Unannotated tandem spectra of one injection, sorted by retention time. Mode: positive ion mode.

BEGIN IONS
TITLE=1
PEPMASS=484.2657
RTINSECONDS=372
108.085 20
121.075 9
123.050 10
123.085 9
124.084 13
130.073 21
131.090 9
132.084 10
133.069 9
138.097 10
143.088 9
145.105 9
147.082 9
149.101 10
150.099 21
156.110 9
160.082 21
166.093 17
168.109 12
169.106 9
175.155 9
178.055 10
180.109 79
199.120 13
287.186 59
288.200 13
301.170 9
315.183 100
316.188 21
362.215 9
365.152 10
396.131 10
410.233 9
422.198 11
470.294 13
482.329 11
END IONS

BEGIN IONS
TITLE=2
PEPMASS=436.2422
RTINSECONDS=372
108.084 5
110.077 3
120.086 4
126.098 4
130.071 36
136.081 4
144.050 100
145.053 15
146.065 5
150.095 7
151.100 3
151.131 4
162.096 4
166.095 7
168.109 9
172.090 5
179.077 4
180.110 15
187.082 4
193.108 4
197.141 5
207.119 5
250.117 4
251.126 6
272.167 5
276.138 4
288.158 4
291.184 11
303.148 4
303.185 4
309.185 4
311.151 11
336.206 4
343.189 4
377.206 4
419.246 4
END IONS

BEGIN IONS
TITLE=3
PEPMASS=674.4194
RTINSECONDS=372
126.096 7
133.093 11
144.084 8
166.098 10
168.107 7
177.117 9
180.109 39
188.108 8
206.090 9
232.141 7
257.140 54
258.143 11
273.165 11
275.184 7
293.163 6
293.198 17
301.170 8
303.184 100
304.186 13
305.195 9
308.126 7
314.151 7
319.204 6
329.205 8
331.180 9
391.201 6
400.239 18
431.196 7
432.210 6
433.216 11
447.190 11
519.258 10
607.335 7
643.371 6
644.353 9
674.426 11
END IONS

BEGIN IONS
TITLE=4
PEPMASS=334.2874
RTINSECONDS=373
64.996 5
91.059 20
92.062 13
105.080 5
107.048 8
107.087 7
111.133 5
120.090 5
125.071 5
131.061 6
131.087 10
133.119 5
137.060 5
139.088 5
148.076 6
155.095 5
173.101 5
177.061 7
179.074 6
180.108 12
184.132 5
185.098 5
201.111 9
203.082 8
208.106 8
210.120 6
224.212 10
242.219 100
242.275 6
243.224 26
244.230 7
276.244 5
277.133 5
287.134 5
301.178 5
334.288 76
END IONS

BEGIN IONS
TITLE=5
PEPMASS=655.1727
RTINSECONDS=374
102.073 49
115.078 14
124.086 42
133.091 100
137.066 21
138.097 15
146.101 46
155.100 32
166.092 17
177.118 39
180.109 77
181.115 16
181.142 13
184.103 12
210.124 14
232.107 15
275.147 24
291.178 20
295.158 14
301.172 20
309.192 17
329.200 18
345.157 17
347.167 14
377.186 18
466.249 26
484.260 20
496.274 14
500.270 13
502.273 26
514.271 19
532.281 16
591.335 39
609.353 22
621.353 19
652.359 21
END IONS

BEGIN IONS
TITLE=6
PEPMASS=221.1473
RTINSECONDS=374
57.976 9
58.067 9
77.029 9
97.034 8
110.042 8
115.060 14
117.075 9
118.047 8
121.033 12
121.069 8
125.100 9
131.093 8
133.073 10
135.050 19
135.090 9
139.046 26
142.076 9
144.066 7
145.065 17
152.054 10
153.064 22
160.052 7
163.081 32
164.081 12
168.177 8
168.990 8
169.050 9
171.077 7
178.947 7
179.099 9
180.010 9
181.093 100
182.096 13
185.004 8
194.037 8
203.126 8
END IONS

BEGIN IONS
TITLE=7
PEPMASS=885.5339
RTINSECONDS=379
155.070 4
180.107 21
187.114 4
278.129 3
293.197 3
297.173 4
305.187 3
343.174 44
344.176 10
456.263 4
466.249 11
467.252 3
468.261 36
469.266 14
470.267 3
581.340 4
591.329 18
592.342 13
593.351 29
594.349 11
595.357 7
596.371 4
597.373 3
633.353 4
634.353 4
635.352 6
636.378 3
758.438 11
759.436 6
760.451 40
761.454 16
762.453 3
881.484 4
882.511 6
883.516 24
885.535 100
END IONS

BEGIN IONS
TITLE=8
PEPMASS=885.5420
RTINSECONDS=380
129.106 3
168.105 4
180.108 23
181.057 3
181.108 5
213.117 3
293.197 6
301.165 5
303.177 5
305.194 4
343.177 58
344.181 11
345.174 4
430.281 5
456.266 10
466.253 7
468.265 46
469.271 15
580.267 4
581.360 5
589.330 4
591.340 12
592.345 9
593.352 30
594.360 13
595.359 4
633.346 3
634.350 4
636.362 4
758.441 7
760.452 39
761.455 20
762.461 6
882.510 3
883.530 22
885.544 100
END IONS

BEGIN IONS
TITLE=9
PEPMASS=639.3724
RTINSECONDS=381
168.074 6
180.111 100
181.114 11
305.201 5
345.199 3
347.178 40
348.181 10
470.289 8
471.290 2
END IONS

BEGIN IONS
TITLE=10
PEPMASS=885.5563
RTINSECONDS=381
180.110 27
181.114 2
293.197 4
301.168 2
303.184 3
305.201 3
331.176 3
343.182 24
344.187 8
454.261 3
456.271 11
457.273 5
466.256 6
468.274 57
469.277 19
470.282 6
581.365 11
582.369 4
583.360 3
591.347 5
592.348 3
592.412 2
593.365 56
594.367 20
595.370 6
596.378 3
633.361 3
634.377 4
758.439 5
759.469 4
760.467 32
761.472 14
762.469 3
763.492 2
883.545 8
885.557 100
END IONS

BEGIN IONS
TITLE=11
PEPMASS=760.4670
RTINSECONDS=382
102.074 6
124.088 6
133.093 15
144.083 10
146.102 8
166.097 9
168.112 5
177.121 13
180.112 9
188.114 6
199.133 3
210.126 3
221.148 4
232.137 2
303.187 2
331.182 2
343.183 100
344.186 21
345.189 4
456.277 5
457.282 2
468.273 33
469.276 9
472.282 2
635.383 2
760.465 33
END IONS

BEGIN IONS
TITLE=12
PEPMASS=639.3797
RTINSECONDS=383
168.076 6
180.114 100
181.116 11
305.204 3
345.203 3
347.182 36
348.185 10
470.295 8
471.297 2
END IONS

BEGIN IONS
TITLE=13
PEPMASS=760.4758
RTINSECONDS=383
102.074 12
117.101 3
124.088 5
126.097 3
131.080 4
133.094 17
134.102 5
144.086 11
146.102 5
155.109 4
166.100 11
168.114 6
177.122 11
180.111 15
181.116 3
188.116 3
210.129 3
232.144 3
262.155 3
267.173 3
306.214 3
325.219 4
331.181 3
343.186 100
344.188 19
345.200 5
456.279 3
457.283 3
460.285 2
468.276 32
469.282 10
470.292 3
472.285 5
635.384 7
758.455 3
760.475 26
END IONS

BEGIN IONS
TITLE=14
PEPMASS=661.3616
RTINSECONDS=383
133.094 5
148.082 6
166.098 8
168.109 5
174.084 5
180.112 28
190.097 5
196.095 6
202.096 22
203.101 9
251.178 5
262.144 5
301.173 6
303.187 6
305.204 6
315.189 45
316.185 10
327.188 17
328.192 9
329.151 4
357.163 100
358.167 16
359.181 5
369.166 12
370.162 7
377.196 9
431.204 5
466.261 8
467.263 5
484.271 8
492.277 6
502.287 10
503.294 7
591.351 7
627.367 6
661.357 21
END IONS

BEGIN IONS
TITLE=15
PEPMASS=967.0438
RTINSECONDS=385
136.078 15
159.098 10
166.091 16
180.107 39
199.187 41
200.192 10
213.166 16
227.183 99
228.187 21
235.155 14
249.173 9
253.129 19
256.152 10
263.144 14
281.231 12
293.196 12
312.240 16
326.255 100
327.259 14
362.221 13
376.238 19
390.254 14
397.330 27
398.327 11
425.329 44
426.334 12
475.311 9
489.327 33
561.408 12
588.390 32
595.375 10
628.317 10
661.345 11
672.854 11
673.346 11
754.373 11
END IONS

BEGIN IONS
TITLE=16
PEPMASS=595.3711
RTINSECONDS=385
102.071 7
108.083 4
126.026 4
133.092 10
144.085 4
146.100 4
155.104 4
165.029 5
166.093 6
168.106 4
177.118 10
180.109 43
213.145 4
249.120 7
293.195 6
301.165 23
302.169 4
303.180 7
343.180 9
344.185 6
345.193 63
346.197 12
347.180 11
376.191 4
436.241 4
453.220 4
454.254 4
467.262 4
468.269 11
470.283 100
471.286 31
472.266 6
473.261 5
536.307 4
593.349 15
595.370 58
END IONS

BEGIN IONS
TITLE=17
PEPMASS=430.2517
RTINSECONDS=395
108.079 8
119.081 8
120.074 6
121.090 9
124.070 11
136.107 100
137.056 8
137.110 14
138.045 9
147.111 6
150.050 9
151.103 6
157.097 7
161.127 10
166.075 8
169.090 9
171.110 7
180.096 14
185.101 9
199.141 6
229.160 7
234.101 7
241.119 6
253.055 8
255.193 7
259.170 16
274.168 7
277.146 6
287.110 7
288.172 7
297.164 7
303.159 21
304.157 9
305.176 6
357.139 10
401.129 7
END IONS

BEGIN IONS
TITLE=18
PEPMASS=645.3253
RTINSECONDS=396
102.063 10
124.075 16
126.085 5
133.080 30
144.072 18
146.087 12
148.069 6
150.085 6
155.090 7
159.087 5
166.082 16
167.085 5
168.098 11
177.104 27
180.094 100
181.095 13
182.109 5
188.095 15
190.112 6
198.049 4
208.095 5
221.129 12
232.119 4
293.174 4
303.159 12
304.157 5
305.172 5
323.172 7
342.201 8
393.188 5
401.209 4
419.202 5
433.176 4
435.195 5
500.215 6
527.303 5
END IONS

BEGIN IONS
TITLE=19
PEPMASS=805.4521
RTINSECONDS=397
126.086 3
148.106 28
149.108 5
165.131 7
166.076 2
168.093 3
180.094 100
181.097 14
192.092 6
209.119 38
210.123 5
237.173 2
293.174 9
305.172 47
306.176 8
388.206 24
389.211 5
501.286 19
502.290 6
513.285 82
514.288 26
515.292 5
END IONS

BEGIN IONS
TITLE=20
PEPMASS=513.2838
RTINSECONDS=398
105.065 44
125.073 25
126.089 24
133.082 29
137.054 26
138.032 30
145.011 25
145.088 27
146.088 33
157.063 24
166.078 48
168.058 29
168.093 33
177.105 44
179.059 30
180.093 100
187.137 24
188.068 23
190.118 31
205.112 28
208.117 29
208.166 32
215.085 23
221.121 30
275.119 27
300.121 24
316.195 28
331.168 27
346.171 25
388.214 27
390.158 30
418.107 25
494.323 26
510.295 25
511.286 31
513.282 51
END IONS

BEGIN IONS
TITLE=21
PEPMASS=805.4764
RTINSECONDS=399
102.067 4
133.084 16
136.075 5
144.073 5
146.090 8
148.110 28
149.112 6
155.069 4
165.136 9
166.085 5
177.110 9
180.100 100
181.102 12
192.097 7
194.107 4
195.079 3
209.126 27
210.130 4
221.134 5
267.112 3
293.182 5
294.190 4
305.181 49
306.185 14
371.147 3
385.193 4
388.218 29
389.221 5
447.168 3
501.302 14
502.313 7
503.314 4
513.301 78
514.306 26
515.305 7
617.322 7
END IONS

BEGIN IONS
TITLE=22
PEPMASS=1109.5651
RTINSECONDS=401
120.079 21
129.102 23
136.071 20
155.072 18
180.100 29
187.103 18
199.138 22
199.177 41
205.107 17
227.174 48
228.176 19
231.102 17
235.101 29
235.143 23
263.138 23
293.185 28
303.165 16
305.184 19
312.236 31
326.242 100
389.168 20
390.235 17
397.314 34
425.312 64
426.311 21
475.290 22
482.237 20
489.299 29
525.292 17
544.355 16
560.383 20
635.313 21
729.326 17
803.449 20
815.884 25
1044.019 17
END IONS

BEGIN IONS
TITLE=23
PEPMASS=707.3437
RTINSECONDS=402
110.068 13
120.077 9
124.076 14
129.095 11
133.082 35
146.089 21
148.063 9
155.093 10
156.072 13
166.078 9
168.097 24
177.105 14
180.095 40
181.101 14
187.101 10
188.096 9
232.116 10
275.175 10
290.092 9
332.094 8
368.182 9
397.173 12
419.217 9
439.178 21
440.172 9
457.178 15
464.118 9
470.248 11
471.261 12
535.266 10
564.254 13
582.263 45
583.262 19
584.272 13
595.323 22
707.343 100
END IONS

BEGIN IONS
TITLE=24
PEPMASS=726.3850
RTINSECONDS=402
120.077 2
124.077 3
133.083 4
146.090 2
162.084 2
166.078 3
168.094 3
177.104 2
180.096 60
181.100 5
182.100 2
221.139 2
258.099 2
275.162 2
293.170 2
296.130 2
305.177 6
309.134 100
310.138 16
311.136 3
317.139 2
405.240 2
420.210 2
422.214 7
424.209 2
432.238 4
434.214 14
435.214 4
436.231 2
724.424 2
END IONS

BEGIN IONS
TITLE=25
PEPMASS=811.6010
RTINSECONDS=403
102.060 14
120.077 12
126.087 16
129.102 13
133.080 11
136.071 10
144.071 13
155.064 10
168.096 28
173.122 12
180.096 58
181.098 17
213.101 11
221.101 14
223.100 13
229.082 10
275.163 10
276.065 9
285.140 12
293.175 17
294.177 11
305.181 23
323.191 10
368.184 26
395.101 10
395.216 11
433.217 11
441.193 10
446.712 11
468.271 11
471.169 14
563.209 11
567.141 11
809.325 11
809.583 22
811.601 100
END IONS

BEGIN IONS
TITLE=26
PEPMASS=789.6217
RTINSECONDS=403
109.098 32
110.066 22
133.093 21
135.112 22
136.075 20
146.103 20
153.121 41
161.125 19
163.141 20
176.148 20
177.106 42
180.095 100
181.097 23
187.137 28
193.155 19
203.170 31
213.155 25
231.205 22
256.133 21
259.238 19
271.124 23
273.245 20
283.231 23
293.178 21
303.152 24
315.246 20
370.085 21
419.343 20
465.265 23
469.290 20
471.183 25
494.193 26
511.202 24
579.305 22
645.540 26
665.258 20
END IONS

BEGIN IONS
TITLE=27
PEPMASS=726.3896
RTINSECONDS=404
102.067 4
120.082 2
121.088 2
124.076 3
126.090 6
133.082 6
136.071 3
136.108 4
146.088 4
162.087 6
166.084 4
168.096 4
177.107 3
180.098 77
181.099 10
221.132 2
254.137 3
293.177 5
296.123 3
297.135 6
305.178 13
306.188 2
309.137 100
310.139 26
311.138 4
418.233 2
420.225 3
422.217 9
433.239 3
434.216 14
435.220 3
443.161 4
574.207 2
595.333 3
723.522 3
724.319 2
END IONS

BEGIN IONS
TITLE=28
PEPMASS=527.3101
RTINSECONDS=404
126.090 5
133.085 4
137.058 4
138.031 4
146.091 3
150.087 6
150.115 4
166.081 8
168.096 4
180.097 11
217.125 7
221.112 3
231.142 4
235.145 5
275.167 3
328.194 7
329.199 4
342.208 100
343.213 24
350.092 3
356.225 4
370.208 12
371.208 5
384.218 33
385.228 7
388.216 16
402.225 33
403.236 11
404.219 3
437.257 3
440.245 6
467.286 19
468.295 4
469.308 4
509.308 5
527.310 26
END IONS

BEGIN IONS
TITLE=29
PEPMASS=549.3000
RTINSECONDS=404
102.065 38
108.076 25
126.087 60
134.087 26
140.060 25
146.094 24
148.107 34
149.055 25
166.082 49
168.098 50
177.107 30
180.095 78
187.105 23
188.098 39
215.120 30
239.104 26
255.151 25
259.101 30
259.135 25
262.112 25
277.154 23
297.142 26
299.127 41
299.169 100
300.177 98
301.181 35
380.190 23
422.245 40
423.241 31
424.222 40
425.251 42
426.262 74
448.191 29
501.162 24
530.334 24
547.339 85
END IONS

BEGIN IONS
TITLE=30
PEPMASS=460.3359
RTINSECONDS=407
94.069 3
96.079 6
108.080 4
124.110 44
125.116 5
126.093 4
126.120 5
139.115 5
142.121 100
143.124 13
149.100 4
150.089 4
157.102 5
161.130 6
168.099 6
178.099 4
180.100 16
181.054 3
189.119 4
189.156 4
203.151 3
233.106 4
238.141 15
239.147 16
240.145 3
252.111 3
260.827 3
277.194 4
278.156 3
281.147 3
287.195 5
305.184 4
319.155 4
322.201 4
407.212 4
460.335 73
END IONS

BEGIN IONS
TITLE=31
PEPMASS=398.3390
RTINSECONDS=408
105.071 3
107.047 6
119.083 3
121.104 5
135.074 3
143.086 4
157.098 4
168.102 5
169.096 5
171.116 4
180.099 3
181.100 3
185.133 3
197.103 2
197.136 3
198.141 3
199.141 2
201.163 3
209.134 4
214.118 4
215.143 3
217.127 3
230.136 3
231.141 3
265.175 3
268.715 2
272.124 5
273.132 3
289.149 3
290.157 5
335.256 3
345.180 3
360.115 2
379.298 3
396.326 4
398.340 100
END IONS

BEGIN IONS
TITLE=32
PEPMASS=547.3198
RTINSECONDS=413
180.097 3
255.144 36
256.148 9
271.140 4
362.219 3
422.238 100
423.240 35
424.244 6
545.328 2
547.320 22
END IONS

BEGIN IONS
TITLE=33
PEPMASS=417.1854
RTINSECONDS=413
107.080 6
130.063 22
131.046 15
135.116 9
137.057 43
147.040 9
147.114 5
153.051 8
157.060 6
159.114 5
163.072 27
164.070 5
165.088 5
166.082 35
168.100 13
179.066 26
179.096 7
180.099 11
184.114 8
191.096 5
193.082 10
199.103 5
206.109 6
207.119 6
211.148 5
230.117 13
231.122 6
233.110 6
235.118 7
255.208 6
286.025 6
295.137 100
296.139 7
297.107 6
303.158 6
373.219 6
END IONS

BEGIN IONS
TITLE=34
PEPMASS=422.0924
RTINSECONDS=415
107.081 6
130.063 25
133.099 11
135.079 5
145.097 5
148.077 6
159.115 6
166.082 13
168.097 8
173.126 7
180.095 9
199.139 5
201.155 5
213.158 7
230.028 7
255.144 7
255.206 6
258.026 24
258.073 5
259.030 8
260.025 5
277.117 6
280.121 6
286.020 100
287.023 21
288.018 26
289.017 7
295.139 42
296.141 12
297.150 6
318.046 22
319.053 7
320.045 6
371.267 5
385.300 9
386.304 5
END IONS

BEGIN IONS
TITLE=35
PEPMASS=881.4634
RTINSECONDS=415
120.076 17
139.106 11
147.112 12
155.072 13
159.091 10
164.040 9
166.082 10
168.096 12
173.072 9
180.098 30
194.116 14
221.065 10
241.046 9
293.180 23
301.153 15
303.163 9
315.087 10
420.229 10
424.255 10
464.209 100
465.207 39
466.219 11
466.975 9
468.237 23
507.271 9
549.350 12
589.292 65
590.294 23
591.297 11
593.332 18
709.639 9
754.368 16
755.374 14
756.366 15
757.402 9
881.457 23
END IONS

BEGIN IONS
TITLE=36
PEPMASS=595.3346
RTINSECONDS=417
102.066 3
120.075 4
126.087 8
134.093 14
135.094 3
138.085 3
150.088 3
166.083 7
168.100 5
178.081 9
180.097 100
181.098 14
202.078 3
225.978 3
245.160 4
257.159 5
259.173 5
263.159 3
301.138 4
303.164 29
304.166 6
305.178 10
344.168 4
345.172 27
346.180 10
431.260 3
454.215 4
456.238 3
468.231 3
470.253 45
471.256 14
472.152 3
472.240 3
577.306 3
593.320 4
595.333 34
END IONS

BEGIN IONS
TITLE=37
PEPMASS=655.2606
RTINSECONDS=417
133.081 1
166.082 1
168.094 1
177.040 1
180.097 4
181.101 2
194.111 1
196.090 1
215.110 1
218.107 1
219.083 1
237.113 1
238.103 1
248.113 1
265.040 1
269.124 1
293.180 1
317.168 1
321.140 1
324.123 1
335.177 1
345.178 1
348.156 1
383.193 1
464.194 1
498.207 1
498.314 1
530.226 1
537.245 1
539.239 1
572.194 1
595.315 1
596.250 3
597.245 1
653.338 1
655.261 100
END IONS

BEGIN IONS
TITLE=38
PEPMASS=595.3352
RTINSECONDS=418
110.070 2
121.085 2
126.088 3
134.092 8
135.093 3
138.084 2
166.084 4
178.082 7
179.085 3
180.097 100
181.100 14
229.115 3
257.160 2
281.140 2
291.165 3
301.147 3
302.102 2
302.150 2
303.162 28
304.166 7
305.179 7
306.178 4
321.224 3
323.160 3
327.156 3
344.166 3
345.171 23
346.175 5
468.232 4
470.253 38
470.330 3
471.255 15
472.267 5
581.276 4
593.307 3
595.331 34
END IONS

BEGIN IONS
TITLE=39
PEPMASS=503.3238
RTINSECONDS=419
135.111 10
137.055 8
160.074 8
161.127 11
167.100 7
168.097 26
177.050 8
180.100 14
181.101 7
193.778 7
203.138 7
206.101 9
241.161 8
247.115 8
255.178 100
256.185 66
257.184 8
261.149 8
273.151 9
281.141 11
295.169 8
305.156 8
307.190 8
337.133 9
342.068 8
344.133 7
345.147 9
345.179 9
365.123 9
371.294 8
378.251 9
379.253 9
380.258 8
381.266 21
382.258 10
484.303 9
END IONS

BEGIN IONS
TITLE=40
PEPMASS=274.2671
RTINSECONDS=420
94.906 2
98.079 2
99.016 2
102.089 4
106.084 6
113.093 1
115.057 2
119.081 1
121.129 1
122.102 1
131.045 2
139.091 2
145.111 2
147.052 1
152.146 1
160.114 2
163.075 2
174.142 2
175.051 1
182.965 2
187.042 1
187.154 1
195.106 2
212.227 3
222.009 1
226.181 2
228.231 1
230.242 10
240.134 2
249.082 1
253.073 1
256.259 25
257.259 7
274.267 100
END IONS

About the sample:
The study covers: Homo sapiens, Rattus norvegicus
Mass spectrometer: maXis
Preparation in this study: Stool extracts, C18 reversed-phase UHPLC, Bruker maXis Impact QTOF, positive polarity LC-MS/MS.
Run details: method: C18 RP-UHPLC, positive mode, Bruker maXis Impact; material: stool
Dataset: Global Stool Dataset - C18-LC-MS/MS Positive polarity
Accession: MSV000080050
